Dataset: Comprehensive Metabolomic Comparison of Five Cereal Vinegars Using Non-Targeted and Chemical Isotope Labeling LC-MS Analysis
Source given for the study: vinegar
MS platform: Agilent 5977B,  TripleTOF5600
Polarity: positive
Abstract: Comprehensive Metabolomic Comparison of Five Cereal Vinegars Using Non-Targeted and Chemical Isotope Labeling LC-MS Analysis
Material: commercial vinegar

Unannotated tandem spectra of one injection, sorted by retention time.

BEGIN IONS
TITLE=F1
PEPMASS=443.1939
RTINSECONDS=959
119.0078 3
167.0366 16
179.0403 3
179.0768 3
183.0068 3
205.0529 12
211.0471 5
223.0631 41
229.0910 2
239.0270 3
241.0736 100
257.0379 2
259.0757 6
259.0914 9
303.0631 3
425.1553 4
426.1649 4
443.1876 77
END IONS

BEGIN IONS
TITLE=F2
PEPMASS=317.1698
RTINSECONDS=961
57.0737 19
60.0513 35
72.0834 57
85.0636 12
91.0594 55
106.0517 40
144.0868 15
149.0612 24
152.0578 16
183.0851 17
184.1340 26
184.1426 17
189.0972 79
244.0857 40
245.1208 50
271.1358 48
299.0913 44
299.1596 100
END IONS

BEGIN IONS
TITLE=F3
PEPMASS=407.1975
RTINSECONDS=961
70.0620 3
70.0697 5
114.0520 8
116.0710 14
167.0686 10
196.0711 5
196.0801 37
259.1147 9
261.1245 3
269.0840 3
361.0799 14
362.2138 4
389.2097 15
407.1960 100
END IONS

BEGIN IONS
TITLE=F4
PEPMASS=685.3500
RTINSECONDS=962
73.0487 2
151.1156 3
222.0836 2
225.0854 3
267.1112 3
295.1698 4
341.0048 15
342.0226 4
355.0739 4
391.1979 2
429.0964 3
430.0810 8
572.2435 4
597.3354 4
614.3238 14
667.1635 4
667.3457 4
685.3414 100
END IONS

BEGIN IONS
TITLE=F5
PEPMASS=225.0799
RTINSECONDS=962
67.0550 2
72.9366 9
75.0297 10
77.0393 16
96.9361 3
97.9412 5
128.0633 9
135.0162 3
152.0604 3
164.9591 10
166.9854 7
177.9768 17
192.9963 82
209.0267 100
209.0488 15
211.0133 4
225.0833 39
END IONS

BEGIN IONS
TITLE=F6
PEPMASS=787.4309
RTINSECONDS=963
110.0748 38
450.1843 19
612.8011 22
619.3199 22
658.3329 46
723.3568 73
769.3065 50
769.3534 100
784.9189 25
END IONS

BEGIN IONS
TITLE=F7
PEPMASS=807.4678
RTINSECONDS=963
137.0755 3
183.1454 3
233.1243 5
261.1240 4
344.1645 13
431.2286 3
432.2344 8
457.2473 6
458.2515 7
476.2610 3
571.3107 4
571.3417 4
589.3296 6
589.3625 4
658.3582 4
681.2730 4
789.3436 5
807.4745 100
END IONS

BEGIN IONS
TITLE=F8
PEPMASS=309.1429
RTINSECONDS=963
79.0522 26
94.0257 40
117.0690 25
142.0729 28
151.0484 36
179.1044 94
189.0982 24
190.1300 24
205.0605 34
207.0762 42
219.1150 52
231.1044 36
251.0703 28
263.0768 48
263.1913 38
291.1653 30
291.2091 100
294.1039 75
END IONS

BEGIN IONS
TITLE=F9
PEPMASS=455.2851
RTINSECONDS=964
55.0556 13
72.0819 100
86.0987 38
132.1011 12
154.0841 5
183.1490 13
197.1240 55
211.1293 6
211.1435 8
221.0773 7
225.1240 18
231.1527 7
231.1675 22
245.1838 7
296.1912 25
324.1895 56
324.2170 5
437.1748 38
END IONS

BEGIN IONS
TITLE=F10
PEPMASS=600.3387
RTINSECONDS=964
70.0655 10
72.0834 10
120.0787 38
209.0804 8
213.1137 94
213.1279 72
289.1617 45
329.1538 63
339.1335 21
388.2146 69
600.3340 100
END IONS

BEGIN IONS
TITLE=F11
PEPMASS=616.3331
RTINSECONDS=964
70.0688 10
86.0986 8
197.1377 5
233.1201 2
251.1017 4
279.1335 100
435.2677 4
503.1826 3
END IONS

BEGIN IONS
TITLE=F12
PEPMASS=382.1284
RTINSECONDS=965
110.0588 8
134.0528 4
147.0426 5
159.0750 7
172.0796 4
186.0905 3
187.1003 5
188.1083 7
215.0987 16
216.0949 10
216.1068 19
219.1217 3
222.0856 3
244.0979 100
293.1136 4
336.0840 6
336.1202 3
382.1254 52
END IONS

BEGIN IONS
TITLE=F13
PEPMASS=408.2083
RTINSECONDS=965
86.0953 35
97.0701 19
106.0704 15
116.0694 10
130.0455 65
147.0863 63
148.0798 23
150.0527 12
153.0470 17
161.0563 36
167.0738 6
234.1425 7
254.1713 30
295.1782 8
334.1438 34
390.1880 47
393.1667 28
408.2092 100
END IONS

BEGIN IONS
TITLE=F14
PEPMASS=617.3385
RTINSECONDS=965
70.0647 22
158.0988 9
244.1208 43
279.1313 100
280.1279 27
280.1437 65
295.1333 17
322.0910 9
353.1882 9
387.2053 10
398.1452 20
399.2513 33
399.2654 15
424.2557 10
470.3123 22
581.2331 24
582.2168 12
599.2260 12
END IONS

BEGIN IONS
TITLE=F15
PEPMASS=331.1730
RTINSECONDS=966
86.0960 3
98.0951 3
98.9830 6
103.0564 3
111.0779 3
139.0486 5
144.1012 31
153.0172 3
153.0671 7
181.0910 4
198.0938 43
199.0970 33
225.1138 8
233.0779 4
239.1225 3
312.1500 6
313.0756 5
313.1625 100
END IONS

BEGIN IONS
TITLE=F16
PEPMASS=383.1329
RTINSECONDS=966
135.0636 20
137.0224 20
159.0833 22
167.0719 23
175.0526 23
181.0710 55
181.0792 78
189.0709 64
209.0589 50
209.0785 88
210.1376 34
237.0620 90
240.1176 59
244.0958 100
245.0964 55
245.1085 27
365.1203 33
366.1120 56
END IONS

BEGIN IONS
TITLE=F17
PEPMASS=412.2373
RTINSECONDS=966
107.0500 8
152.0612 5
156.1624 5
166.0919 7
171.0962 7
179.0552 5
179.1393 8
186.0490 5
210.1029 14
253.1160 24
260.1185 6
265.1185 12
277.2086 24
280.1429 3
295.2242 18
384.1925 15
394.2645 11
412.2339 100
END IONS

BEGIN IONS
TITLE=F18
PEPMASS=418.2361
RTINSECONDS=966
70.0648 2
86.0982 25
169.0918 23
187.1170 8
218.0711 9
219.0759 26
222.1013 9
247.0944 5
354.1954 17
418.2326 100
END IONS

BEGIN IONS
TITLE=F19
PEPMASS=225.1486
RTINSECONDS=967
73.0490 4
75.0446 4
79.0570 4
115.0031 3
116.0026 3
118.9945 5
135.0107 13
147.0444 16
152.0648 9
153.0584 4
162.9533 6
164.9696 5
166.9727 8
181.0770 6
190.9893 6
192.9971 87
209.0306 100
211.0148 7
END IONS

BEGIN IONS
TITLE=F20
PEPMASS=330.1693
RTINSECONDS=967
152.0632 2
153.0719 4
170.0970 2
180.0880 3
183.0714 10
194.1197 3
198.0918 63
223.1326 3
312.1593 100
330.1715 19
END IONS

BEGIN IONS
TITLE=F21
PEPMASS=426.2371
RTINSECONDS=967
103.0547 5
108.0836 2
120.0810 73
126.0884 7
154.0836 42
182.0811 4
205.0899 5
218.0713 6
233.1712 16
249.1298 3
267.1599 100
279.1719 7
295.1286 4
295.1553 9
340.1271 8
408.2198 6
426.2370 23
END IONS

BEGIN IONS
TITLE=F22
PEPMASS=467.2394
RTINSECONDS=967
70.0689 24
98.9866 9
132.1001 11
164.0731 48
173.0179 37
234.1135 29
277.1876 63
277.2299 79
295.2128 65
431.0837 59
449.2372 100
END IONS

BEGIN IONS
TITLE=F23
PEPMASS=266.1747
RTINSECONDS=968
55.0217 4
55.0290 2
69.0744 2
73.0294 1
95.0507 1
96.0481 1
122.0599 38
123.0686 22
148.0767 4
152.1042 39
181.0703 5
209.0376 3
209.1018 2
236.1237 5
236.1355 7
237.1340 4
237.1517 3
266.1721 100
END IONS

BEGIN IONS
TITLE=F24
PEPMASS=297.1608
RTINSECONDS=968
73.0510 14
110.0977 6
138.0553 36
162.9691 11
182.0838 32
191.0049 20
193.0769 5
202.9975 14
205.0160 16
207.0365 24
207.0957 10
248.9903 84
251.1462 6
251.1597 10
265.0193 97
279.1444 14
279.1546 23
281.0514 100
END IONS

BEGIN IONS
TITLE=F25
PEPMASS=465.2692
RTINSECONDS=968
55.0641 4
70.0680 20
86.0991 20
95.0920 18
110.0718 5
116.0725 6
144.1023 100
147.0820 12
181.0999 21
257.1855 62
329.0926 5
349.1499 10
356.1117 10
419.1508 16
447.2160 60
END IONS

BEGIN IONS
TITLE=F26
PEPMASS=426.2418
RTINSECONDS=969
86.0984 15
91.0572 5
120.0804 100
126.0923 30
154.0864 72
167.0883 6
267.1458 14
267.1644 59
267.1822 22
295.1481 41
295.1607 13
362.1923 9
382.1496 10
390.1671 10
408.1092 3
408.1648 13
408.1919 10
408.2119 10
END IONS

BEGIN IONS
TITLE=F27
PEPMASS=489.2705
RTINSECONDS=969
86.0978 67
120.0828 69
166.0867 17
183.1110 14
183.1191 33
197.1216 13
279.0443 34
279.1622 19
279.1808 23
296.1932 27
324.1834 20
324.1993 45
349.1498 17
356.1143 17
425.1398 19
443.2552 14
471.2371 39
489.2643 100
END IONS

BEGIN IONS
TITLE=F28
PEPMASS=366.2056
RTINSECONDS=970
91.0519 8
94.0667 7
108.0457 11
136.0784 8
138.0196 8
162.1247 5
222.1109 8
231.1108 11
237.1136 11
252.1213 11
253.1255 18
267.1417 6
274.1789 6
320.1942 6
330.2521 6
348.2104 10
348.2679 18
366.2043 100
END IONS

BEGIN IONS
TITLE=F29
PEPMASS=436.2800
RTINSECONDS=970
69.0732 3
86.0988 13
96.0448 7
97.0668 2
129.1009 2
157.0897 1
157.1008 2
182.1525 12
197.1614 1
210.1533 2
225.1560 8
277.1857 17
302.1327 1
323.1628 3
323.1952 6
418.1532 2
418.2422 6
436.2778 100
END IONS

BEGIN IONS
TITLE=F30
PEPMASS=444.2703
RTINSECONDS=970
86.0969 58
138.0545 31
152.1109 19
166.1193 20
187.1518 14
200.0521 22
212.1228 15
233.1562 100
235.1013 16
250.1075 25
267.1637 26
269.1429 17
270.1116 34
285.1523 93
293.0677 27
347.1451 93
398.1988 42
426.1794 22
END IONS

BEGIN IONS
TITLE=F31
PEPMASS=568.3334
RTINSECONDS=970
70.0679 8
86.0939 7
152.0700 31
170.0825 30
209.0886 11
213.1095 11
227.0988 72
340.1840 100
350.0906 14
358.1333 10
394.1875 10
453.2582 8
453.2918 16
454.1741 11
504.1582 17
528.1555 17
550.1623 18
550.2689 9
END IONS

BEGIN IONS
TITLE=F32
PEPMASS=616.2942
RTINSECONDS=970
70.0666 13
178.0662 3
239.1150 3
245.1175 4
263.1375 100
376.2276 5
598.1592 10
END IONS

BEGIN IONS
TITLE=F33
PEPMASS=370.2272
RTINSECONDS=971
70.0663 20
86.0992 9
120.0477 1
144.1038 22
145.1006 9
146.0995 15
150.0881 1
151.0752 1
180.0765 6
182.0867 2
257.1802 24
266.1230 8
293.0966 6
324.1127 4
352.1082 2
370.2280 100
END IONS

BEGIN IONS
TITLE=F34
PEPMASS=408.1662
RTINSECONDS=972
120.0812 30
165.0497 11
165.0589 11
182.0810 11
194.0803 19
217.0845 36
223.0721 16
258.1179 20
271.0982 22
313.1005 15
313.1129 39
349.1794 15
355.1151 100
372.2484 21
373.1188 16
373.1350 34
390.1267 11
390.1992 49
END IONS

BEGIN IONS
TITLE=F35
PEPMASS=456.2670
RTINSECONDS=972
86.0971 48
151.0779 8
169.0855 17
194.0783 18
200.1285 100
208.0909 9
213.1054 14
228.1328 15
229.1519 19
253.0453 10
263.1226 21
263.1734 16
297.1467 42
309.1469 28
341.2176 9
375.1703 25
392.2201 25
456.2632 21
END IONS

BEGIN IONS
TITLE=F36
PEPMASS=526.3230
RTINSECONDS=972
70.0685 7
86.0966 77
168.0841 10
185.1330 11
191.0819 15
231.1580 22
231.1790 12
253.1553 17
296.1620 46
296.1738 7
335.2101 10
381.2297 8
381.2502 68
409.2497 100
409.2761 16
436.1779 11
508.3082 6
526.3293 18
END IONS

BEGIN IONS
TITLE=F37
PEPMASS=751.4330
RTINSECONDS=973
86.0967 14
171.1046 8
199.1743 16
228.1382 14
271.1796 14
294.1730 16
407.2589 54
412.2545 8
430.2658 41
435.2375 14
435.2620 54
492.2832 59
549.3080 82
592.3229 9
620.3104 7
620.3432 100
676.3771 7
733.4330 20
END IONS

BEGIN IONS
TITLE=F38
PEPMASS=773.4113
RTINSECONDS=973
140.0657 1
221.0868 1
406.2482 1
436.1632 1
477.1899 2
495.2726 4
532.2906 4
565.1942 1
589.2914 13
614.3235 2
640.3307 2
659.3271 2
660.3271 23
727.4086 1
753.2696 2
755.3820 2
770.9604 3
773.4121 100
END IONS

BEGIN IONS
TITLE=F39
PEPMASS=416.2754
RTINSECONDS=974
72.0833 8
77.0412 3
81.0357 6
86.0980 32
88.0372 3
107.0574 7
144.1021 100
158.1155 9
158.1297 4
190.0793 7
197.0543 10
206.0892 8
223.1194 8
229.0663 11
257.1822 29
257.1944 9
273.1223 9
370.1233 10
END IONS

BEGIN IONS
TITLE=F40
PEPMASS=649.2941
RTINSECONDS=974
70.0684 1
102.0575 2
231.1503 1
280.1050 2
330.2557 1
353.0965 1
410.2149 11
506.2291 1
631.3201 2
649.2983 100
END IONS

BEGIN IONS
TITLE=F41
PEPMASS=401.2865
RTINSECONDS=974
222.0720 3
231.0721 3
250.0628 5
263.0659 7
265.0513 4
269.0873 4
329.1079 3
337.0730 4
337.1780 3
341.0789 3
351.0855 14
368.0763 5
368.0957 6
369.0992 4
383.0860 5
383.1144 15
383.2084 5
401.2899 100
END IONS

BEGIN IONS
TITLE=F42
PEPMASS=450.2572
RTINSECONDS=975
86.0979 5
139.0347 3
177.1296 1
178.0860 2
188.0961 1
192.0908 1
197.0762 2
238.1024 16
238.1137 2
243.0141 2
252.1216 3
260.8725 2
291.1704 13
319.1660 3
337.1750 38
351.1954 4
386.1549 2
450.2516 100
END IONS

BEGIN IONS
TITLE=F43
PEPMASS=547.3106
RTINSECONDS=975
70.0669 19
86.0998 2
120.0794 4
144.1017 22
206.1491 4
257.1902 19
263.1406 100
285.1662 5
339.0607 5
339.0924 4
427.1326 6
502.2380 6
547.3184 16
END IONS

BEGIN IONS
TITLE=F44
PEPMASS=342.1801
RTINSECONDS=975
56.9651 3
129.0721 4
153.9920 11
156.0866 5
163.0819 9
166.0728 9
168.0831 14
182.1075 7
203.1007 10
215.0721 11
216.0303 8
229.0919 11
239.0919 31
242.0074 9
254.0823 9
289.1812 9
324.2436 3
342.1765 100
END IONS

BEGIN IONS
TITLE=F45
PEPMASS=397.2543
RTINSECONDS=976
91.0545 3
158.9960 2
163.0801 3
164.0087 1
189.0340 1
250.0782 3
266.0033 7
275.1318 3
361.2835 8
379.1992 4
379.2597 4
379.2962 2
397.2580 100
END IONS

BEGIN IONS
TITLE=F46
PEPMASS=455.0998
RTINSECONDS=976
86.0981 2
98.9734 24
98.9836 4
195.0210 6
219.0344 100
247.0245 14
283.1472 15
295.1793 8
307.0660 8
367.0793 17
367.0910 4
END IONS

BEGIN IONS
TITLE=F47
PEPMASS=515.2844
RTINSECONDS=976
70.0674 25
86.0952 14
116.0754 11
120.0847 8
130.0825 6
211.1454 21
213.1248 100
219.0426 16
287.1699 17
303.1714 39
307.0833 9
368.1454 9
469.2050 37
497.1825 5
END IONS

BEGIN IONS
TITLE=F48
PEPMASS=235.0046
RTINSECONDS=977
57.0729 15
65.0422 10
72.9386 24
91.0536 59
105.0345 8
113.9589 13
116.0634 39
119.0818 13
130.8961 14
133.9921 28
134.9908 23
135.9731 9
148.8958 5
148.9062 5
174.9856 100
175.0416 16
179.1154 16
235.0030 37
END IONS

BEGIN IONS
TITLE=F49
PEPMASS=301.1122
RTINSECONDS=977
152.0603 26
155.0626 20
169.0646 56
180.0548 22
181.0798 25
183.0483 47
183.0615 27
198.0721 15
198.0906 66
213.0971 24
226.0576 18
226.0886 16
241.0827 100
241.0967 25
242.1066 25
255.1115 62
269.0830 22
285.0420 27
END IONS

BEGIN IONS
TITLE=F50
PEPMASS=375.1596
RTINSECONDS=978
86.0951 13
117.0719 10
130.0648 80
131.0864 16
138.0543 11
151.0941 6
164.0653 33
174.0597 25
183.1039 13
185.1088 26
192.0652 20
205.1664 20
214.1293 14
254.9626 7
321.2378 17
375.1623 100
END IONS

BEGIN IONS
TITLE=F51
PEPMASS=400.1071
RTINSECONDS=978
70.0654 35
86.0896 15
86.1008 10
133.9905 100
140.0090 20
157.0613 21
158.0945 31
213.1144 24
234.0394 60
269.1230 7
279.1009 28
308.1934 22
354.0944 23
382.1095 57
400.1131 17
END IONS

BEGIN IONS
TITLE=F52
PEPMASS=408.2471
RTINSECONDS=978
133.9847 3
149.0239 3
149.1377 2
152.1115 2
166.0872 12
182.0743 6
182.0858 7
194.0855 10
214.0880 3
249.1544 8
277.1304 2
277.1533 2
288.1309 2
295.1604 69
319.2137 2
362.1988 4
390.1864 6
408.2435 100
END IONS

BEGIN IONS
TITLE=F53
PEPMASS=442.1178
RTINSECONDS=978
120.0851 3
133.9923 68
148.9809 5
152.0002 5
190.0461 10
193.0237 6
234.0428 100
234.1477 6
237.1178 6
252.0493 3
252.0661 5
283.1637 3
311.1450 4
354.1038 27
396.1609 6
396.1890 6
424.1044 4
442.1222 16
END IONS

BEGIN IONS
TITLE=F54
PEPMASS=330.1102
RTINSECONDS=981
83.0536 9
86.0990 15
98.9831 44
140.0040 11
151.0554 8
160.1292 24
180.0691 17
208.0417 16
208.0563 18
211.0425 18
222.0353 14
236.0470 29
239.0409 20
269.0736 31
269.0882 60
272.0775 21
315.0914 56
330.1105 100
END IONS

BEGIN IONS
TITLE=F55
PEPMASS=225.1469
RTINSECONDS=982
65.0445 6
73.0512 4
77.0401 12
125.0232 13
134.9154 5
151.0433 11
160.9535 6
162.9569 9
164.9718 9
169.1049 9
192.9980 72
207.0387 10
209.0306 100
END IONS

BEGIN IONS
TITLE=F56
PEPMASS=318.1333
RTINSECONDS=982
86.0937 5
128.0601 11
129.0683 5
143.0838 16
145.1017 5
155.0842 5
157.0925 6
173.0782 7
181.1037 6
182.0966 10
183.0971 16
188.1027 13
198.1268 39
215.0620 4
226.1203 100
254.1158 17
272.1251 32
300.1378 5
END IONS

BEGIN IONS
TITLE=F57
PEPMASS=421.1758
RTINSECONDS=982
129.0691 13
131.0463 7
149.9672 22
207.0976 68
217.0877 61
223.0585 26
234.0714 27
269.0771 10
273.1027 20
283.0952 40
316.0800 84
317.0946 100
329.1183 32
331.1029 86
332.1076 32
385.1642 58
403.1637 12
421.1798 97
END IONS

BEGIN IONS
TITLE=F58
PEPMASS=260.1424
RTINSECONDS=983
51.0239 3
56.9664 4
77.0417 16
78.0404 3
79.0557 10
103.0562 21
105.0708 84
132.0928 7
140.0064 3
156.0656 7
156.0809 3
207.0885 8
214.1450 2
242.1229 5
260.1437 100
END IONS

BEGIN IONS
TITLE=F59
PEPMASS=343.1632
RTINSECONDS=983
101.0223 6
167.0638 6
177.0978 4
188.0623 7
193.0527 6
193.0602 5
196.0922 40
222.0494 4
230.0755 35
235.0872 12
237.0920 3
253.1273 5
265.0812 11
289.1789 5
293.0748 15
297.1005 3
310.0981 7
343.1585 100
END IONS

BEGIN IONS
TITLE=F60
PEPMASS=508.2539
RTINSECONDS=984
86.0983 3
120.0725 11
121.0868 7
132.0952 11
291.1209 87
331.1208 18
460.1699 14
462.1838 21
490.1103 29
508.2581 100
END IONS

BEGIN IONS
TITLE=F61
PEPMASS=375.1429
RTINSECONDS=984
69.0668 7
79.0529 23
86.1002 16
121.0666 39
137.1002 10
145.0702 32
147.0610 43
147.0871 96
155.0939 44
175.1088 35
182.0839 24
187.1238 12
230.1185 100
254.9662 70
271.0971 43
283.1046 30
303.1147 31
357.1418 17
END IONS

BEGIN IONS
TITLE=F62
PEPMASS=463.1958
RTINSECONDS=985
120.0795 32
195.0961 27
201.0615 7
202.0924 62
207.0366 7
219.0727 14
230.1239 22
233.1017 15
252.1235 16
285.0753 25
288.1490 33
291.1217 100
304.1438 26
328.0859 35
401.2404 20
445.1365 21
END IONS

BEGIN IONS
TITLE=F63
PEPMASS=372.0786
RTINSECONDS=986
72.0824 31
73.0473 29
74.0466 9
86.0928 9
91.0567 7
155.0563 8
231.1636 10
250.9714 15
251.9675 15
266.0146 8
266.9985 18
267.0116 16
267.9967 100
269.9818 7
282.0513 29
336.0652 18
354.2420 10
356.0693 41
END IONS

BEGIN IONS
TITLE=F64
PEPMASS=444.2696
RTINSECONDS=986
86.0984 19
92.0485 5
105.0728 16
170.1203 13
212.0951 7
212.1341 22
233.1438 23
250.0974 44
250.1148 16
254.1185 24
262.1072 33
295.1516 53
347.1395 29
347.1685 100
398.1186 10
426.1808 32
END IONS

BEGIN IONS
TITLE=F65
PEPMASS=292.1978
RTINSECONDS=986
71.0488 7
79.0593 29
95.0830 8
105.0362 66
118.0620 61
142.0695 38
148.0775 39
189.0874 44
190.0496 100
218.0794 24
236.1247 37
247.1477 38
274.1834 53
END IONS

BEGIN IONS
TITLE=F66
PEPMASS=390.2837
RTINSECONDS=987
69.0743 17
151.0743 20
169.0591 24
172.1232 21
181.0849 22
203.1158 17
227.0448 18
241.1575 25
244.0976 19
267.9950 27
268.9999 77
273.1655 61
326.1217 22
357.0755 100
361.1843 54
372.1352 24
372.1910 31
372.2365 31
END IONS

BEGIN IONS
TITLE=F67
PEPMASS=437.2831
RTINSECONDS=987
86.0946 7
86.1022 3
96.0411 3
96.0812 3
120.0763 9
121.1069 7
140.0731 8
183.1556 5
200.1779 7
267.0712 8
277.1898 6
278.1780 8
278.1951 8
294.1158 12
339.2243 15
419.1997 3
419.2490 36
437.2824 100
END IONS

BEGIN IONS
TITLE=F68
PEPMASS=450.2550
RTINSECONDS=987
120.0852 27
222.1129 18
266.0769 40
279.1505 83
379.1827 97
406.2282 100
END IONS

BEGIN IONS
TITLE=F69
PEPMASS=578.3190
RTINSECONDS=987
70.0661 9
72.0843 24
114.0914 12
136.0701 9
140.0764 9
162.0833 9
185.1640 23
190.0979 46
247.0986 38
298.1156 26
304.1092 19
318.1770 40
346.1469 10
346.1745 100
387.1538 7
477.1636 24
532.2107 26
560.1993 44
END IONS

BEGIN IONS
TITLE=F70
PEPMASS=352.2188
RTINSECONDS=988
93.0749 6
122.0577 4
130.0649 5
139.0461 9
146.1063 10
151.0379 5
162.0887 5
175.0882 8
189.0933 6
193.0928 45
207.1097 3
282.1413 7
282.1599 12
292.1069 10
298.1827 10
306.1147 14
316.2227 100
334.2393 28
END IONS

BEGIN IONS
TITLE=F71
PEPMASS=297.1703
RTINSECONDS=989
73.0477 9
106.0674 3
176.9807 10
178.9951 4
179.0675 3
189.0242 4
190.9922 6
191.0031 28
192.9763 4
203.0061 9
205.0106 7
205.0251 8
207.0305 25
248.9843 54
251.1204 3
265.0206 43
281.0528 100
297.1744 4
END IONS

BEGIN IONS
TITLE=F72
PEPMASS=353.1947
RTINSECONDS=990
120.0830 14
121.0654 75
121.0922 28
135.0842 39
153.0793 21
165.0579 22
171.1041 100
183.1137 23
193.1063 59
210.0631 12
229.0949 58
279.1341 57
299.1620 88
335.1597 47
END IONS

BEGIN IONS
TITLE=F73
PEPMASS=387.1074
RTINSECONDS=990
120.0532 11
121.0278 12
147.0478 13
150.0735 13
175.0438 14
175.0768 14
189.0788 11
193.0441 29
201.0482 26
201.0614 43
236.1329 32
293.0556 13
295.0861 31
295.1115 18
308.0670 71
351.0921 39
369.0816 20
369.0982 100
END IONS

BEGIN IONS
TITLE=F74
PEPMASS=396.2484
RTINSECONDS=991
69.0706 10
72.0779 3
84.0468 8
84.0503 23
86.0989 57
120.0856 23
138.0914 80
140.1070 97
152.1139 63
166.0874 21
180.0907 6
251.1705 85
271.1760 20
279.1422 21
378.1611 100
378.2613 8
396.2528 16
END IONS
